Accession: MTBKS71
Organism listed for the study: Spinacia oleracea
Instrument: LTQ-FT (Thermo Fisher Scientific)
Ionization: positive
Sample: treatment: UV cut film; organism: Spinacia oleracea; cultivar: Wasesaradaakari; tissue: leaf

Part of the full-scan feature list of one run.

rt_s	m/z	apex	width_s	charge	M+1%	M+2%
3008	308.001	3.0e4	49	-	-	-
3026	235.181	1.5e5	11	-	-	-
3031	376.038	2.7e5	1948	1	17	99
3031	235.181	1.9e5	51	1	16	2
3031	1139.656	1.4e5	331	1	70	26
3031	1340.834	3.5e4	113	1	80	31
3033	609.282	5.3e5	19	1	33	5
3033	380.033	7.3e4	1942	-	-	-
3033	308.001	4.9e4	53	-	-	-
3033	1044.844	3.0e4	13	1	69	26
3034	309.998	4.7e4	57	1	17	34
3034	619.438	4.4e4	8	1	43	-
3050	309.998	3.0e4	13	-	-	-
3067	619.437	7.2e4	10	1	39	9
3078	1213.582	1.1e5	19	1	80	32
3082	607.292	3.6e6	27	1	36	6
3082	691.096	3.0e4	10	-	-	-
3093	585.453	4.5e4	35	-	-	-
3094	879.729	3.7e4	32	-	-	-
3102	235.181	1.7e5	10	-	-	-
3102	308.001	3.6e4	13	-	-	-
3109	308.001	4.7e4	6	1	15	84
3119	792.565	2.9e4	18	1	45	-
3131	309.998	3.8e4	37	1	16	35
3157	1126.692	3.0e4	226	-	-	-
3161	607.257	4.3e4	12	1	36	-
3164	1123.681	4.7e5	250	1	64	21
3164	308.001	4.3e4	54	-	-	-
3167	236.184	2.9e4	31	-	-	-
3172	235.181	1.9e5	167	-	-	-
3172	309.998	3.8e4	29	1	13	31
3176	308.001	3.6e4	14	-	-	-
3178	897.631	3.6e4	44	1	59	21
3186	607.293	5.1e4	20	1	37	7
3201	617.422	8.5e4	18	1	48	11
3202	599.411	3.3e5	18	1	42	8
3217	601.427	6.9e4	16	1	39	10
3222	615.406	2.9e4	34	1	42	-
3231	308.001	3.1e4	13	-	-	-
3244	583.416	4.2e4	18	1	48	11
